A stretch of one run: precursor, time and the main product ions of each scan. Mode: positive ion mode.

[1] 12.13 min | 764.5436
764.544 100
496.342 3
447.304 3
525.369 2
467.322 2
351.228 2
737.515 2
554.381 2
409.273 2
438.301 2
563.391 2
380.256 2
380.756 2
679.473 2

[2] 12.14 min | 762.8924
409.277 100
525.364 75
438.302 75
438.800 74
525.863 73
467.822 68
380.254 62
409.780 62
429.294 61
679.473 52
497.351 52
496.347 52
467.322 51
554.387 47

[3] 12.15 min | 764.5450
764.545 100
447.303 3
438.295 3
679.471 3
389.266 3
467.320 3
409.276 3
496.340 3
525.364 2
438.796 2
313.208 2
738.527 2
525.863 2
157.126 2

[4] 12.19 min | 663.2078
663.212 100
660.205 21
425.199 15
576.396 15
255.067 14
424.294 13
447.308 13
180.115 13
565.013 13
256.071 13
467.321 13
469.305 12
366.702 12
659.265 12

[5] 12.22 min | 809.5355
764.542 100
764.877 53
764.211 47
765.206 32
765.545 12
395.757 11
765.346 10
759.300 10
767.516 9
322.963 9
787.047 9
605.442 9
416.297 8
763.106 8

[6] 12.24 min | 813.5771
764.877 100
813.576 97
764.208 36
765.207 31
765.529 31
764.537 30
438.805 22
621.434 19
380.263 15
744.278 14
598.429 14
502.842 13
247.838 13
811.156 13

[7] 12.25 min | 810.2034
764.543 100
764.205 90
764.881 51
765.213 47
765.531 26
758.736 13
403.144 12
103.080 12
482.825 11
765.145 11
766.537 11
430.281 10
251.863 10
765.881 10

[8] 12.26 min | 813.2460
813.245 100
764.549 53
764.209 49
765.209 46
765.538 45
764.876 41
419.260 19
504.323 15
765.888 14
525.885 13
328.719 13
496.327 13
765.101 13
482.316 13

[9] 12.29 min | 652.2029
652.204 100
315.198 30
366.741 30
650.472 27
645.940 25
402.760 23
179.119 22
377.906 22
108.085 20
404.062 20
504.346 20
637.454 20
460.808 20
489.835 20

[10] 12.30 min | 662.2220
175.137 100
432.272 99
519.345 93
577.905 92
526.851 78
662.221 77
487.830 72
446.311 70
497.824 70
307.170 69
237.167 68
599.743 67
169.055 64
545.410 64

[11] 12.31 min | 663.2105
663.210 100
158.969 15
489.332 10
409.269 10
380.258 9
117.094 8
371.242 7
402.281 6
519.855 6
389.259 6
215.152 6
447.306 6
659.505 6
368.249 5

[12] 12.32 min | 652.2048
652.202 100
584.395 16
137.113 13
408.273 13
245.163 13
347.199 13
400.265 12
447.312 12
373.227 11
390.212 11
526.854 11
632.769 11
207.059 11
649.243 11

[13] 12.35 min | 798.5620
798.565 100
748.534 11
554.370 10
576.897 10
737.521 10
489.335 10
605.916 10
710.744 9
432.296 9
715.161 8
438.287 7
179.129 7
460.318 7
779.880 7

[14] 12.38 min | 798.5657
798.564 100
576.887 9
255.059 9
641.944 7
774.227 7
433.287 6
517.343 6
525.366 6
431.287 6
409.804 5
158.964 5
547.728 5
264.055 5
497.342 5

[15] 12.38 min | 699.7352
699.728 100
345.715 26
504.340 25
678.461 25
373.237 21
488.334 20
158.965 20
446.297 20
505.841 19
275.183 18
381.745 17
420.942 17
548.364 16
662.602 16

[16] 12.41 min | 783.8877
783.888 100
764.539 15
467.320 12
457.237 9
764.887 8
764.208 7
247.831 6
775.150 6
765.213 6
696.490 6
331.229 6
554.381 5
718.982 5
744.758 5

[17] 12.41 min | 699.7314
699.728 100
519.352 22
90.977 22
441.941 17
663.459 17
663.507 17
679.000 17
410.268 16
605.920 16
347.213 16
534.326 16
416.958 15
476.323 15
541.844 15

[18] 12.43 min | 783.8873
783.889 100
764.536 9
496.340 8
409.774 7
525.355 7
438.299 6
496.854 6
764.212 5
613.435 5
247.831 5
747.745 5
680.483 4
764.854 4
551.376 4

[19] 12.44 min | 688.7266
688.719 100
221.010 31
79.065 25
415.129 24
358.723 22
468.300 21
504.342 21
575.097 21
437.277 21
686.005 21
344.211 20
364.739 20
562.382 20
479.333 20

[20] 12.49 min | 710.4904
710.498 100
496.851 84
640.943 73
679.469 72
324.201 52
421.273 50
675.221 50
157.125 50
222.955 50
460.822 50
677.731 50
707.781 50
378.900 48
133.093 48

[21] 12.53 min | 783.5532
783.555 100
554.381 5
467.318 4
438.296 4
737.521 4
447.294 4
351.239 4
409.324 4
175.137 3
679.472 3
322.210 3
496.839 3
554.898 3
622.434 3

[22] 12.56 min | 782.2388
467.322 100
525.362 64
496.337 52
438.297 49
583.406 45
496.844 44
447.293 44
583.938 44
505.352 43
747.263 43
679.471 40
409.277 39
175.133 39
554.896 39

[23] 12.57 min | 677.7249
677.720 100
373.249 19
540.363 16
535.713 15
663.226 14
146.092 14
638.754 14
150.098 13
673.147 13
87.049 13
561.394 12
172.114 12
373.313 12
618.380 12

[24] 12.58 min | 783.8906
783.891 100
525.362 5
737.529 4
447.306 4
525.863 4
186.129 4
438.303 4
497.343 3
351.737 3
438.791 3
563.389 3
467.315 3
496.847 3
117.097 2

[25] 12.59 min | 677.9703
677.972 100
158.969 27
489.324 22
427.151 22
366.229 19
670.115 18
108.089 18
172.106 17
223.151 17
642.448 17
473.997 16
583.424 16
649.733 16
446.282 16

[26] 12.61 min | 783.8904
783.890 100
496.344 4
554.386 4
583.403 3
409.275 3
438.296 3
438.799 3
679.480 3
525.865 3
467.319 2
781.035 2
408.767 2
467.826 2
197.120 2

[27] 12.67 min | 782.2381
157.107 100
409.281 87
380.254 82
467.321 82
775.285 77
641.449 75
554.386 72
737.514 68
700.832 67
496.836 66
621.439 66
228.826 65
389.262 65
267.176 61

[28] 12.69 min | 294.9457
115.967 100
117.962 26
133.978 24
229.960 17
119.957 16
116.971 13
213.945 11
211.954 11
64.891 10
135.979 10
223.135 9
126.972 9
227.057 9
231.962 9

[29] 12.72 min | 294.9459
115.967 100
117.962 42
119.955 17
229.962 13
90.982 13
135.972 12
172.090 10
247.965 10
227.039 9
222.121 9
155.093 9
118.969 9
277.165 9
99.969 8

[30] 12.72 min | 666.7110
666.709 100
409.280 13
158.967 13
359.224 11
400.222 10
473.897 10
663.753 9
368.244 9
493.668 9
525.349 9
577.905 8
648.811 8
613.908 8
624.742 8

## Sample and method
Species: Mus musculus
Acquired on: maXis
Study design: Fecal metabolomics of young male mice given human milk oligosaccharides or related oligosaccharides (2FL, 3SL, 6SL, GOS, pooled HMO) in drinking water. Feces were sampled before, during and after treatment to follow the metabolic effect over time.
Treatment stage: Post-treatment
Material: feces
Time: day after treatment: d11
Treatment: 6SL in drinking water
Method: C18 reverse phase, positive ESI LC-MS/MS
